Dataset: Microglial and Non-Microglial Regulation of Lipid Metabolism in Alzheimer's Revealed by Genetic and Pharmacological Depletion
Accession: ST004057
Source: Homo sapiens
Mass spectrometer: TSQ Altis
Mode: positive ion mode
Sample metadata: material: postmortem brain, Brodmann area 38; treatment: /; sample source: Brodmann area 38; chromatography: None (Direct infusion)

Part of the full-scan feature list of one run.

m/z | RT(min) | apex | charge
644.9 | 6.64 | 4.6e5 | -
684.3 | 6.64 | 3.7e5 | 1
899.3 | 6.64 | 3.6e5 | -
691.7 | 6.64 | 3.3e5 | -
642.5 | 6.64 | 3.1e5 | -
636.5 | 6.64 | 2.9e5 | -
689.0 | 6.65 | 6.1e5 | -
653.7 | 6.65 | 5.2e5 | -
732.8 | 6.65 | 4.3e5 | -
666.4 | 6.65 | 3.4e5 | -
823.1 | 6.65 | 3.2e5 | -
701.7 | 6.65 | 2.9e5 | -
626.4 | 6.67 | 4.9e5 | -
627.3 | 6.67 | 4.0e5 | -
954.7 | 6.67 | 3.2e5 | -
897.3 | 6.67 | 3.0e5 | -
700.9 | 6.68 | 3.4e5 | -
836.0 | 6.68 | 3.3e5 | 1
714.4 | 6.68 | 3.2e5 | -
718.8 | 6.69 | 3.9e5 | -
884.6 | 6.69 | 3.5e5 | -
754.0 | 6.71 | 7.7e5 | -
714.6 | 6.71 | 6.6e5 | -
715.2 | 6.71 | 3.9e5 | -
630.5 | 6.71 | 3.8e5 | -
716.9 | 6.71 | 3.7e5 | -
869.6 | 6.71 | 3.4e5 | -
745.4 | 6.71 | 3.3e5 | -
875.6 | 6.72 | 5.3e5 | -
707.2 | 6.72 | 4.5e5 | -
652.4 | 6.72 | 3.9e5 | -
657.6 | 6.72 | 3.5e5 | -
676.5 | 6.72 | 3.4e5 | -
691.0 | 6.73 | 3.7e5 | -
601.2 | 6.73 | 3.3e5 | -
675.8 | 6.73 | 3.2e5 | -
661.6 | 6.73 | 3.1e5 | -
710.0 | 6.75 | 3.6e5 | -
626.8 | 6.75 | 3.3e5 | -
882.0 | 6.75 | 3.2e5 | -
898.3 | 6.75 | 3.0e5 | -
635.6 | 6.76 | 3.2e5 | -
870.6 | 6.76 | 3.0e5 | -
979.2 | 6.77 | 3.1e5 | -
647.3 | 6.80 | 3.8e5 | -
856.0 | 6.81 | 4.0e5 | -
624.8 | 6.81 | 3.7e5 | -
731.2 | 6.81 | 3.4e5 | -
679.1 | 6.83 | 6.5e5 | -
748.0 | 6.83 | 4.0e5 | -
749.5 | 6.83 | 3.8e5 | -
746.1 | 6.83 | 3.3e5 | -
721.5 | 6.83 | 3.1e5 | -
709.7 | 6.83 | 3.0e5 | -
923.8 | 6.83 | 3.0e5 | -
927.4 | 6.83 | 2.9e5 | -
778.5 | 6.84 | 6.1e5 | -
865.8 | 6.84 | 3.7e5 | -
665.0 | 6.84 | 3.6e5 | -
928.3 | 6.84 | 3.0e5 | -
733.2 | 6.85 | 4.8e5 | -
729.9 | 6.85 | 3.9e5 | -
838.2 | 6.85 | 3.0e5 | -
613.1 | 6.85 | 2.9e5 | -
638.3 | 6.87 | 3.0e5 | -
625.6 | 6.88 | 3.5e5 | -
824.2 | 6.88 | 3.5e5 | -
649.4 | 6.88 | 3.2e5 | -
676.3 | 6.88 | 3.2e5 | -
808.3 | 6.89 | 5.8e5 | -
709.1 | 6.89 | 4.0e5 | -
647.3 | 6.89 | 3.5e5 | -
914.3 | 6.89 | 3.2e5 | -
710.1 | 6.91 | 3.7e5 | -
630.1 | 6.91 | 3.1e5 | -
829.3 | 6.91 | 3.0e5 | -
751.9 | 6.92 | 4.6e5 | -
846.9 | 6.92 | 3.5e5 | -
653.2 | 6.93 | 4.6e5 | -
636.7 | 6.93 | 3.1e5 | -
